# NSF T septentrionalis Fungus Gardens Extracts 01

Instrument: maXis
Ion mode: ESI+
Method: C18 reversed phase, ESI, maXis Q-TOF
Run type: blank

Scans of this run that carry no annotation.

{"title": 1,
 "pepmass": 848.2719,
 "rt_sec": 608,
 "mz_array": [355.0698,808.0045,359.0286,299.0618,285.0097,356.0700,371.0991,357.0723,429.0865,281.0473,223.0633,341.0144,361.0289,372.1024,266.9986,445.1203,300.0606,430.0902],
 "intensity_array": [1.00,0.61,0.42,0.37,0.29,0.28,0.24,0.21,0.20,0.18,0.16,0.15,0.14,0.12,0.12,0.11,0.09,0.09]}

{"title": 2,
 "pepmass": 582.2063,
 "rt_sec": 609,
 "mz_array": [237.0792,238.0809,239.0776,311.0976,223.0629],
 "intensity_array": [1.00,0.17,0.15,0.10,0.05]}

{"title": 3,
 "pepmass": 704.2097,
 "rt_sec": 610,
 "mz_array": [355.0685,285.0088,356.0700,299.0628,359.0263,223.0636,267.0002,281.0523,357.0688,361.0314,301.0579,225.0450,300.0605,341.0134,360.0293,371.0979,297.0824,224.0621],
 "intensity_array": [1.00,0.60,0.56,0.54,0.53,0.43,0.36,0.33,0.27,0.27,0.26,0.24,0.24,0.22,0.17,0.17,0.16,0.16]}

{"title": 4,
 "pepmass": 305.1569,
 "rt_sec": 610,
 "mz_array": [305.1582,217.8816,235.1430,235.9129,222.1371,253.9099,260.1772],
 "intensity_array": [1.00,0.15,0.12,0.11,0.10,0.08,0.08]}

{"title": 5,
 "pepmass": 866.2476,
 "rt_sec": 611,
 "mz_array": [355.0694,299.0609,237.0784,430.0866,281.0489,429.0912,373.0820,359.0244,356.0646,357.0676,431.0899,223.0648,286.0073,343.0095,297.0761,283.0524,372.0981,371.0923],
 "intensity_array": [1.00,0.49,0.41,0.28,0.27,0.18,0.17,0.16,0.15,0.14,0.13,0.12,0.09,0.09,0.09,0.08,0.07,0.07]}

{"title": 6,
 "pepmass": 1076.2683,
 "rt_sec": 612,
 "mz_array": [355.0687,223.0659,299.0589,371.0956,359.0272,907.7752,430.0847,361.0272,360.0289,489.0570,355.1011,429.0846,357.0619,908.7805,417.0300,490.0558,415.0440,565.0786],
 "intensity_array": [1.00,0.43,0.39,0.34,0.32,0.26,0.23,0.23,0.23,0.21,0.20,0.19,0.19,0.19,0.18,0.18,0.18,0.15]}

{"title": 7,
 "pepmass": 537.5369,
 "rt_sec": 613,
 "mz_array": [282.2812,299.3023,197.0553,299.0629,355.0687,281.2999,223.0577,283.2838,300.0620,257.2350,312.2194,281.0473,365.1614,310.1056,398.9962,298.1365,395.2092,249.1415],
 "intensity_array": [1.00,0.24,0.21,0.20,0.20,0.19,0.19,0.18,0.16,0.16,0.15,0.14,0.12,0.12,0.11,0.11,0.11,0.11]}

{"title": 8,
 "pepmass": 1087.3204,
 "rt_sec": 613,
 "mz_array": [355.0695,356.0697,359.0287,429.0855,357.0749,239.0959,430.0864,299.0593,371.0994,300.0640,445.1208,1084.2100,237.0825,373.0983,238.0810,446.1184,505.1102,1085.2147],
 "intensity_array": [1.00,0.44,0.24,0.21,0.17,0.16,0.16,0.15,0.15,0.15,0.14,0.14,0.14,0.13,0.11,0.10,0.09,0.09]}

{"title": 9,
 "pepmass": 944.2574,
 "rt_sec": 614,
 "mz_array": [355.0684,357.0671,356.0723,237.0782,360.0315,431.0891,300.0634,361.0290,299.0665,429.0872,223.0638,285.0102,287.0054,359.0243,372.1029,239.0752,286.0119,373.0851],
 "intensity_array": [1.00,0.58,0.48,0.43,0.28,0.27,0.26,0.26,0.24,0.22,0.21,0.18,0.18,0.17,0.16,0.16,0.15,0.12]}

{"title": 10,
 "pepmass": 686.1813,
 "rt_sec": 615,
 "mz_array": [355.0690,299.0606,225.0427,223.0625,281.0502,285.0111,359.0270,356.0692,300.0613,301.0570,357.0674,429.0839,341.0173,226.0470,360.0290,358.0624,266.9972,227.0262],
 "intensity_array": [1.00,1.00,0.46,0.45,0.39,0.29,0.26,0.23,0.22,0.19,0.17,0.17,0.16,0.11,0.11,0.10,0.10,0.10]}

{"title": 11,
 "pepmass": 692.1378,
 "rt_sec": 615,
 "mz_array": [692.1380,300.0640,301.0580,357.0682,299.0612,302.0591,356.0655,225.0569,358.0754,227.0412,355.0671,286.0073,223.0644,209.0268,359.0697,285.0095,360.0276,359.0286],
 "intensity_array": [1.00,0.23,0.18,0.16,0.13,0.10,0.10,0.09,0.09,0.08,0.07,0.06,0.05,0.05,0.05,0.05,0.05,0.05]}

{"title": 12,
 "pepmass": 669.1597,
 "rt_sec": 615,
 "mz_array": [355.0696,225.0406,356.0710,299.0612,285.0104,357.0749,360.0295,301.0573,341.0200,359.0280,223.0621,239.0985,287.0081,227.0162,283.0459,373.0830,266.9999,221.0848],
 "intensity_array": [1.00,0.33,0.33,0.28,0.28,0.18,0.17,0.16,0.15,0.14,0.14,0.13,0.12,0.12,0.12,0.10,0.10,0.09]}

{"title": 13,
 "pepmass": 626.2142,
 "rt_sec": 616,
 "mz_array": [355.0692,299.0608,285.0101,359.0306,223.0644,225.0447,356.0718,281.0482,300.0633,266.9984,357.0693,286.0101,341.0172,301.0602,227.0251,360.0255,226.0412,297.0872],
 "intensity_array": [1.00,0.65,0.44,0.44,0.42,0.29,0.27,0.22,0.19,0.19,0.18,0.14,0.12,0.10,0.09,0.08,0.08,0.07]}

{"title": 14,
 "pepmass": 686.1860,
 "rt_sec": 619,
 "mz_array": [359.0281,355.0707,299.0640,225.0413,341.0174,285.0117,356.0716,342.0154,429.0885,361.0261,360.0286,357.0762,223.0630,239.0915,300.0657,281.0531,362.0263,225.0633],
 "intensity_array": [1.00,0.55,0.37,0.32,0.30,0.29,0.29,0.28,0.27,0.26,0.24,0.15,0.14,0.13,0.12,0.11,0.09,0.09]}

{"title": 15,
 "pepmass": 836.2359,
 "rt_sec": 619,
 "mz_array": [355.0702,299.0610,359.0247,357.0651,356.0736,300.0658,373.0795,431.0957,429.0871,225.0484,360.0304,722.1869,281.0509,400.9791,285.0166,223.0639,287.1763,475.0122],
 "intensity_array": [1.00,0.53,0.40,0.31,0.30,0.29,0.20,0.20,0.15,0.15,0.14,0.14,0.13,0.13,0.13,0.13,0.12,0.11]}

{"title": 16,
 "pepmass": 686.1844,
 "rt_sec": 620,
 "mz_array": [359.0278,355.0703,285.0117,299.0642,429.0952,223.0696,360.0304,356.0684,239.0925,361.0315,227.0215,281.0528,341.0202,303.0166,300.0655,268.9789,225.0452,267.0034],
 "intensity_array": [1.00,0.97,0.58,0.53,0.45,0.32,0.29,0.28,0.26,0.24,0.23,0.22,0.22,0.19,0.18,0.17,0.17,0.16]}

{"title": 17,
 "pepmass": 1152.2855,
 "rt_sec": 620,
 "mz_array": [355.0685,371.1031,299.0639,356.0746,429.0899,489.0520,415.0353,357.0609,373.0982,223.0622,432.0824,637.1063,445.1177,358.0654,447.1116,505.0919,359.0325,713.1254],
 "intensity_array": [1.00,0.44,0.43,0.37,0.35,0.33,0.29,0.29,0.27,0.24,0.24,0.18,0.17,0.16,0.14,0.13,0.13,0.13]}

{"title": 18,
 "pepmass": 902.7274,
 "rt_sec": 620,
 "mz_array": [603.5295,902.7307,618.5219,617.5097,604.5495,621.4805,183.1373,600.5100,430.0772,190.1306,625.2689,571.2684,521.3478,886.5428,359.0326,339.3123,251.2322,457.3899],
 "intensity_array": [1.00,0.96,0.82,0.70,0.49,0.47,0.36,0.35,0.32,0.26,0.26,0.25,0.25,0.24,0.24,0.22,0.21,0.21]}

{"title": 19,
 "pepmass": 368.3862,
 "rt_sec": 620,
 "mz_array": [368.3841,284.2917,285.0110,199.9648,254.1826,299.0784,366.3764,285.2998,298.3040,323.1360,267.0009,225.0397],
 "intensity_array": [1.00,0.12,0.09,0.08,0.07,0.07,0.07,0.07,0.05,0.05,0.04,0.04]}

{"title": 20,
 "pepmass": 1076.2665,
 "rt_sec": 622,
 "mz_array": [415.0344,355.0708,489.0525,359.0314,416.0368,223.0623,371.1011,431.0670,429.0883,357.0516,356.0703,490.0558,417.0356,418.9946,299.0582,360.0301,563.0744,445.1198],
 "intensity_array": [1.00,0.82,0.50,0.49,0.41,0.36,0.35,0.34,0.33,0.32,0.31,0.30,0.27,0.26,0.25,0.23,0.23,0.23]}

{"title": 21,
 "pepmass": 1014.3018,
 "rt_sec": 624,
 "mz_array": [355.0699,299.0632,357.0735,431.0876,356.0682,239.0828,359.0366,373.0907,285.0085,238.0828,300.0591,432.0892,429.0882,371.1096,415.0327,225.0425,430.0920,237.0797],
 "intensity_array": [1.00,0.35,0.32,0.31,0.29,0.25,0.24,0.22,0.21,0.20,0.20,0.20,0.19,0.16,0.15,0.14,0.13,0.12]}

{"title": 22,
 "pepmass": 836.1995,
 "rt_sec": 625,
 "mz_array": [418.9954,475.0106,489.0568,415.0386,476.0004,400.9838,355.0669,477.0061,299.0610,564.0797,359.0327,356.0697,419.9958,490.0526,807.9955,357.0679,563.0782,223.0628],
 "intensity_array": [1.00,0.96,0.72,0.70,0.70,0.68,0.57,0.49,0.47,0.45,0.41,0.40,0.39,0.29,0.24,0.24,0.22,0.22]}

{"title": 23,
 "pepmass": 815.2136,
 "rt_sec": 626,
 "mz_array": [355.0702,299.0617,239.0951,359.0280,285.0090,281.0529,356.0733,221.0841,415.0375,357.0675,341.0172,300.0652,240.0928,266.9969,344.9781,360.0276,301.0624,400.9918],
 "intensity_array": [1.00,0.53,0.34,0.30,0.27,0.26,0.24,0.24,0.22,0.19,0.16,0.12,0.10,0.09,0.09,0.08,0.07,0.07]}

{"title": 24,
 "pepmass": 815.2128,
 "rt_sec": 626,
 "mz_array": [355.0699,299.0611,239.0945,356.0702,281.0504,359.0274,415.0341,225.0428,300.0612,285.0085,357.0656,341.0148,344.9745,418.9924,267.0020,301.0574,400.9857,221.0839],
 "intensity_array": [1.00,0.69,0.35,0.31,0.29,0.26,0.20,0.20,0.18,0.18,0.17,0.15,0.13,0.13,0.10,0.10,0.10,0.10]}

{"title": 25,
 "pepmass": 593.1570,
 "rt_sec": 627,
 "mz_array": [285.0093,355.0704,299.0614,239.0956,418.9962,266.9979,356.0707,268.0024,281.0511,283.0333,268.9788,357.0617,286.0086,221.0808,303.0283,419.9897,344.9770,401.9933],
 "intensity_array": [1.00,0.95,0.52,0.50,0.36,0.31,0.29,0.26,0.26,0.22,0.21,0.20,0.19,0.17,0.16,0.14,0.12,0.11]}

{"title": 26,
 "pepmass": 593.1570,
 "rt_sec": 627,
 "mz_array": [299.0609,266.9968,355.0690,285.0061,286.0112,400.9856,357.0664,356.0736,301.0595,221.0872,344.9704,345.9776,269.9997,341.0291,304.9992,419.9995,418.9864,591.3661],
 "intensity_array": [1.00,0.89,0.54,0.41,0.28,0.28,0.25,0.24,0.23,0.23,0.18,0.18,0.17,0.16,0.15,0.14,0.13,0.13]}

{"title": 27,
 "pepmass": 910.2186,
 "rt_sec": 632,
 "mz_array": [355.0701,359.0293,356.0724,475.0025,221.0866,489.0583,415.0310,476.9987,418.9958,360.0289,299.0594,907.7963,373.0835,299.0900,357.0606,429.0802,225.0406,823.6324],
 "intensity_array": [1.00,0.44,0.40,0.37,0.37,0.29,0.27,0.27,0.27,0.23,0.22,0.22,0.21,0.21,0.20,0.18,0.18,0.17]}

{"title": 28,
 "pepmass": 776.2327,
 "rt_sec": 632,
 "mz_array": [355.0644,359.0330,299.0642,285.0092,693.9868,281.0589,357.0633,371.1002,300.0628,356.0680,223.0607,493.3879,225.0569,360.0264,429.0947,361.0251,282.0532,354.0983],
 "intensity_array": [1.00,0.63,0.53,0.46,0.35,0.28,0.27,0.26,0.26,0.24,0.24,0.23,0.20,0.19,0.16,0.15,0.14,0.13]}

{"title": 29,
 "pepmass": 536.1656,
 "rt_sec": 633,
 "mz_array": [299.0613,281.0498,300.0591,344.9757,326.9654,225.0448,415.0394,301.0569,282.2794,239.0986,359.0296,283.0477,416.0306,267.0038,327.9676,285.0085,282.0521,346.9683],
 "intensity_array": [1.00,0.30,0.25,0.22,0.16,0.16,0.12,0.11,0.10,0.10,0.09,0.08,0.08,0.06,0.06,0.06,0.05,0.05]}

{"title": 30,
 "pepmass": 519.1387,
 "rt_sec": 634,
 "mz_array": [299.0625,344.9751,300.0603,281.0491,282.0549,326.9687,301.0594,359.0258,225.0436,341.0132,283.0276,327.9623,284.0419,239.1282,345.9738,324.9915,342.9950,285.0231],
 "intensity_array": [1.00,0.31,0.22,0.17,0.17,0.17,0.16,0.15,0.06,0.06,0.05,0.05,0.04,0.04,0.04,0.04,0.04,0.04]}
